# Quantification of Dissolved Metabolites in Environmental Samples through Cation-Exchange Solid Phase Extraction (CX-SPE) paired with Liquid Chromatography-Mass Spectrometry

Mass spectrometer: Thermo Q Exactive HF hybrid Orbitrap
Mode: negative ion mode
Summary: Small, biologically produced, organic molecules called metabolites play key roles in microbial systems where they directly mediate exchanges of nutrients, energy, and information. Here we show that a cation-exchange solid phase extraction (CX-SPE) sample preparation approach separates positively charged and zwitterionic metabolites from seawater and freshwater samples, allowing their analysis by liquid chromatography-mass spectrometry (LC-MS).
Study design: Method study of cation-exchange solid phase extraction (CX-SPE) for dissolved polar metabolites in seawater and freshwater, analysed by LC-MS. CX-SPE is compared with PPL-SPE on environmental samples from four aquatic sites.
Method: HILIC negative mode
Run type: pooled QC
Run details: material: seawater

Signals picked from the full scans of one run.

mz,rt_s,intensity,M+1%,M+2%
278.120,92,3.2e5,-,-
209.155,92,2.5e5,-,-
224.093,92,2.5e5,-,-
281.152,92,2.4e5,-,-
187.134,92,2.1e5,-,-
287.129,92,1.4e5,-,-
289.109,92,1.3e5,-,-
275.130,92,1.1e5,-,-
289.055,92,1.1e5,-,-
119.035,92,8.5e4,-,-
196.025,93,2.5e5,-,-
190.073,93,1.8e5,-,-
273.114,93,1.6e5,-,-
165.078,93,1.5e5,-,-
108.039,93,1.4e5,-,-
235.113,93,1.3e5,-,-
233.082,93,1.2e5,-,-
301.109,93,1.1e5,-,-
129.091,93,1.1e5,-,-
98.035,93,1.1e5,-,-
138.067,93,3.4e5,-,-
162.078,93,3.2e5,-,-
173.118,93,3.1e5,-,-
162.067,93,3.0e5,-,-
210.024,93,3.0e5,-,-
69.008,93,3.0e5,-,-
250.037,93,2.6e5,-,-
123.067,93,2.3e5,-,-
209.096,93,2.3e5,-,-
67.029,93,2.1e5,-,-
207.066,93,1.5e5,-,-
113.035,93,1.3e5,-,-
173.083,94,3.5e5,-,-
197.020,94,3.2e5,-,-
135.067,94,3.1e5,-,-
161.083,94,2.6e5,-,-
213.150,94,2.6e5,-,-
217.087,94,2.3e5,-,-
108.020,94,2.3e5,-,-
135.056,94,2.1e5,-,-
299.130,94,1.8e5,-,-
107.037,94,1.7e5,-,-
225.090,94,1.5e5,-,-
206.163,94,1.5e5,-,-
203.093,94,1.5e5,-,-
219.067,94,1.4e5,-,-
142.004,94,1.4e5,-,-
191.094,94,1.2e5,-,-
174.067,94,1.2e5,-,-
61.009,94,1.1e5,-,-
269.083,95,3.3e5,-,-
63.961,95,2.6e5,-,-
308.028,95,2.1e5,-,-
301.055,95,2.1e5,-,-
243.103,95,2.0e5,-,-
211.067,95,1.9e5,-,-
227.093,95,1.9e5,-,-
115.076,95,1.8e5,-,-
257.119,95,1.7e5,-,-
96.984,95,1.5e5,-,-
114.933,95,1.1e5,-,-
116.025,96,3.5e5,-,-
287.039,96,3.2e5,-,-
92.050,96,2.5e5,-,-
216.089,96,2.3e5,-,-
259.098,96,2.3e5,-,-
200.094,96,2.2e5,-,-
160.051,96,2.2e5,-,-
231.103,96,2.2e5,-,-
89.014,96,2.2e5,-,-
134.059,96,2.1e5,-,-
233.119,96,2.0e5,-,-
245.082,96,2.0e5,-,-
261.114,96,1.7e5,-,-
249.977,97,3.4e5,-,-
267.067,97,3.2e5,-,-
61.017,97,3.0e5,-,-
167.053,97,2.7e5,-,-
311.170,97,2.6e5,-,-
325.185,97,2.5e5,-,-
193.050,97,2.3e5,-,-
146.097,97,2.2e5,-,-
148.952,97,2.0e5,-,-
314.068,97,1.9e5,-,-
243.103,97,1.7e5,-,-
179.071,97,1.7e5,-,-
317.140,97,1.6e5,-,-
381.204,97,1.5e5,-,-
201.113,97,1.4e5,-,-
191.108,97,1.2e5,-,-
78.918,97,9.5e4,-,-
135.035,98,3.0e5,-,-
283.629,98,2.9e5,-,-
63.961,98,2.9e5,-,-
172.958,98,2.7e5,-,-
203.071,98,2.4e5,-,-
251.072,98,1.9e5,-,-
110.024,98,1.8e5,-,-
64.969,98,1.6e5,-,-
224.013,98,1.4e5,-,-
112.998,98,1.2e5,-,-
238.109,99,3.2e5,-,-
306.881,99,2.9e5,-,-
239.141,99,1.9e5,-,-
202.050,99,1.8e5,-,-
84.008,99,1.7e5,-,-
355.099,99,1.6e5,-,-
91.980,99,1.6e5,-,-
246.058,100,3.0e5,-,-
227.129,100,2.5e5,-,-
215.165,100,2.3e5,-,-
96.008,100,1.9e5,-,-
203.108,100,1.8e5,-,-
105.960,100,1.8e5,-,-
189.092,100,1.6e5,-,-
273.114,100,1.5e5,-,-
117.019,100,1.3e5,-,-
80.916,100,1.3e5,-,-
88.039,100,1.2e5,-,-
336.328,101,3.3e5,-,-
227.002,101,2.7e5,-,-
167.009,101,2.1e5,-,-
159.102,101,1.7e5,-,-
139.076,101,1.3e5,-,-
177.055,102,3.4e5,-,-
227.108,102,3.4e5,-,-
225.023,102,3.0e5,-,-
177.030,102,2.2e5,-,-
211.097,102,1.7e5,-,-
180.066,102,1.7e5,-,-
219.102,102,1.6e5,-,-
102.055,102,1.0e5,-,-
122.024,102,9.7e4,-,-
121.040,103,3.0e5,-,-
134.072,103,2.8e5,-,-
184.063,103,2.4e5,-,-
179.034,103,2.3e5,-,-
190.073,103,2.1e5,-,-
161.046,103,2.1e5,-,-
183.067,103,2.0e5,-,-
202.074,103,1.9e5,-,-
225.089,103,1.8e5,-,-
158.047,103,1.6e5,-,-
133.059,103,1.2e5,-,-
142.040,103,1.2e5,-,-
84.044,103,8.7e4,-,-
117.045,103,7.2e4,-,-
149.027,104,3.0e5,-,-
224.056,104,2.3e5,-,-
84.019,104,1.2e5,-,-
193.087,104,1.0e5,-,-
227.071,104,1.0e5,-,-
155.107,104,9.9e4,-,-
98.035,104,9.6e4,-,-
239.129,104,7.8e4,-,-
153.037,105,2.0e5,-,-
208.025,105,2.0e5,-,-
119.035,105,8.4e4,-,-
197.028,105,7.3e4,-,-
221.155,105,5.1e4,-,-
205.087,106,2.4e5,-,-
175.076,106,1.7e5,-,-
228.089,106,1.2e5,-,-
158.072,106,1.1e5,-,-
239.105,106,1.1e5,-,-
249.077,106,9.5e4,-,-
184.000,106,9.0e4,-,-
196.171,106,7.7e4,-,-
156.996,106,7.1e4,-,-
99.008,106,5.8e4,-,-
165.092,106,4.8e4,-,-
99.925,106,4.7e4,-,-
123.067,107,3.2e5,-,-
191.071,107,2.1e5,-,-
231.992,107,1.4e5,-,-
94.040,107,1.2e5,-,-
189.055,107,1.2e5,-,-
85.040,107,1.0e5,-,-
66.017,107,8.9e4,-,-
201.150,107,6.8e4,-,-
164.071,107,5.6e4,-,-
172.070,107,4.5e4,-,-
242.177,108,3.5e5,-,-
226.995,108,3.1e5,-,-
168.103,108,1.5e5,-,-
167.035,108,6.8e4,-,-
88.987,108,6.8e4,-,-
241.047,108,6.1e4,-,-
170.118,108,5.1e4,-,-
165.019,109,3.2e5,-,-
225.056,109,1.8e5,-,-
113.076,109,1.1e5,-,-
278.849,109,8.1e4,-,-
235.098,109,4.1e4,-,-
139.039,109,3.7e4,-,-
201.982,109,2.6e5,-,-
151.039,109,1.1e5,-,-
152.011,109,6.8e4,-,-
145.123,109,6.0e4,-,-
65.997,110,3.1e5,-,-
174.078,110,1.7e5,-,-
109.999,110,1.3e5,-,-
170.028,110,1.0e5,-,-
161.060,110,8.3e4,-,-
147.056,110,3.7e4,-,-
251.105,110,3.7e4,-,-
191.035,111,9.5e4,-,-
239.035,111,6.6e4,-,-
141.055,111,4.9e4,-,-
217.072,111,3.9e4,-,-
118.029,112,1.9e5,-,-
187.040,112,8.9e4,-,-
182.991,112,6.2e4,-,-
207.103,112,5.9e4,-,-
190.051,112,5.1e4,-,-
127.014,112,4.2e4,-,-
107.024,113,3.4e5,-,-
213.016,113,3.4e5,-,-
232.968,113,3.0e5,-,-
138.067,113,3.0e5,-,-
108.056,113,2.7e5,-,-
162.067,113,2.3e5,-,-
165.030,113,1.3e5,-,-
180.030,113,1.3e5,-,-
213.113,113,1.1e5,-,-
242.013,113,1.1e5,-,-
234.965,113,1.0e5,-,-
239.093,113,7.6e4,-,-
300.171,113,6.7e4,-,-
96.044,113,5.8e4,-,-
115.050,113,4.6e4,-,-
197.987,113,4.5e4,-,-
230.105,113,4.4e4,-,-
214.145,113,3.9e4,-,-
185.028,114,3.5e5,-,-
227.002,114,3.4e5,-,-
207.012,114,1.8e5,-,-
215.093,114,1.0e5,-,-
151.076,114,7.1e4,-,-
209.082,114,5.7e4,-,-
191.057,114,5.0e4,-,-
351.146,114,4.7e4,-,-
178.054,114,3.9e4,-,-
311.035,115,2.1e5,-,-
179.071,115,1.7e5,-,-
189.030,115,1.7e5,-,-
182.046,115,1.0e5,-,-
189.023,115,8.1e4,-,-
225.008,115,5.1e4,-,-
136.991,115,5.0e4,-,-
289.109,115,4.3e4,-,-
166.093,115,4.1e4,-,-
126.055,115,4.0e4,-,-
208.043,115,3.9e4,-,-
185.064,116,1.7e5,-,-
247.062,116,5.1e4,-,-
240.089,116,3.8e4,-,-
171.048,117,3.4e5,17,-
68.995,117,3.2e5,-,-
205.036,117,2.2e5,-,-
153.091,117,8.9e4,-,-
188.035,117,7.5e4,-,-
127.058,117,6.3e4,-,-
281.162,117,5.4e4,-,-
241.109,117,5.3e4,-,-
125.024,117,3.9e4,-,-
311.114,117,3.8e4,-,-
178.087,117,3.7e4,-,-
183.012,118,2.8e5,-,-
146.024,118,2.1e5,-,-
187.134,118,2.1e5,-,-
175.097,118,1.2e5,-,-
228.161,118,9.8e4,-,-
296.143,118,8.3e4,-,-
235.061,118,5.0e4,-,-
179.107,118,4.7e4,-,-
173.061,118,4.5e4,-,-
269.013,118,4.1e4,-,-
200.986,119,3.3e5,-,-
154.087,119,2.2e5,-,-
229.018,119,2.1e5,-,-
269.083,119,6.5e4,-,-
175.040,119,5.9e4,-,-
212.987,119,5.8e4,-,-
182.076,119,5.6e4,-,-
239.113,119,4.8e4,-,-
96.969,119,4.0e4,-,-
184.007,120,3.3e5,-,-
155.071,120,2.0e5,-,-
211.007,120,1.3e5,-,-
175.007,120,5.9e4,-,-
241.072,120,5.9e4,-,-
153.055,120,4.8e4,-,-
91.039,120,4.7e4,-,-
141.091,121,1.1e5,-,-
183.082,121,6.9e4,-,-
125.096,121,4.3e4,-,-
193.050,122,2.6e5,-,-
237.077,122,2.1e5,-,-
200.938,122,1.3e5,-,-
111.019,122,1.2e5,-,-
61.036,122,1.1e5,-,-
227.491,122,9.0e4,-,-
283.986,122,5.0e4,-,-
155.988,123,3.4e5,-,-
410.096,123,3.3e5,-,-
457.076,123,2.4e5,-,-
421.005,123,1.9e5,-,-
651.345,123,1.6e5,-,-
260.982,123,1.4e5,-,-
306.087,123,1.4e5,-,-
199.736,123,9.8e4,-,-
198.282,123,9.8e4,-,-
372.973,123,8.9e4,-,-
339.905,123,7.5e4,-,-
282.990,123,6.4e4,-,-
140.968,123,5.9e4,-,-
92.026,123,5.1e4,-,-
82.960,123,4.2e4,-,-
177.078,123,3.0e5,-,-
270.027,123,3.0e5,-,-
173.083,123,2.9e5,-,-
67.029,123,2.7e5,-,-
116.025,123,2.7e5,-,-
149.046,123,2.5e5,-,-
134.072,123,2.4e5,-,-
162.078,123,2.4e5,-,-
69.008,123,2.3e5,-,-
161.046,123,2.0e5,-,-
148.062,123,1.9e5,-,-
225.090,123,1.8e5,-,-
200.094,123,1.7e5,-,-
112.040,123,1.4e5,-,-
110.043,123,1.3e5,-,-
79.029,123,1.2e5,-,-
388.052,123,1.1e5,-,-
191.094,123,1.1e5,-,-
149.024,123,1.0e5,-,-
71.013,123,9.9e4,-,-
151.062,123,9.6e4,-,-
306.076,123,8.8e4,-,-
211.074,123,8.6e4,-,-
220.977,123,8.5e4,-,-
166.957,123,8.4e4,-,-
150.001,123,8.3e4,-,-
210.949,123,7.6e4,-,-
123.019,123,7.5e4,-,-
150.049,123,6.6e4,-,-
170.046,123,6.2e4,-,-
174.056,123,4.6e4,-,-
326.189,123,4.3e4,-,-
168.030,124,2.4e5,-,-
129.055,124,2.3e5,-,-
199.061,124,1.6e5,-,-
61.027,124,8.5e4,-,-
179.034,124,6.8e4,-,-
227.486,124,6.7e4,-,-
241.218,124,5.0e4,-,-
254.104,124,3.8e4,-,-
189.113,125,1.0e5,-,-
139.016,125,8.5e4,-,-
169.834,125,4.1e4,-,-
215.997,126,3.5e5,-,-
193.018,126,1.2e5,-,-
186.113,126,4.2e4,-,-
171.012,127,2.8e5,-,-
172.991,127,1.3e5,-,-
181.025,127,1.2e5,-,-
451.331,127,1.1e5,-,-
487.307,127,8.1e4,-,-
108.045,127,6.8e4,-,-
147.045,127,6.2e4,-,-
162.960,127,5.6e4,-,-
125.899,127,5.2e4,-,-
61.009,127,4.1e4,-,-
139.975,127,4.1e4,-,-
226.011,128,3.3e5,-,-
169.066,128,1.5e5,-,-
304.066,128,9.8e4,-,-
195.082,128,9.4e4,-,-
181.087,128,8.2e4,-,-
135.062,128,7.0e4,-,-
196.062,128,6.3e4,-,-
193.108,128,6.2e4,-,-
117.045,128,5.2e4,-,-
125.006,128,5.2e4,-,-
125.076,128,4.7e4,-,-
133.065,129,1.5e5,-,-
214.145,129,1.4e5,-,-
142.040,129,5.8e4,-,-
182.020,129,4.9e4,-,-
150.086,129,3.9e4,-,-
196.007,130,2.0e5,-,-
167.053,130,1.3e5,-,-
228.034,130,1.2e5,-,-
136.942,130,5.8e4,-,-
358.958,130,5.0e4,-,-
312.012,130,4.8e4,-,-
265.158,130,4.0e4,-,-
152.022,130,3.7e4,-,-
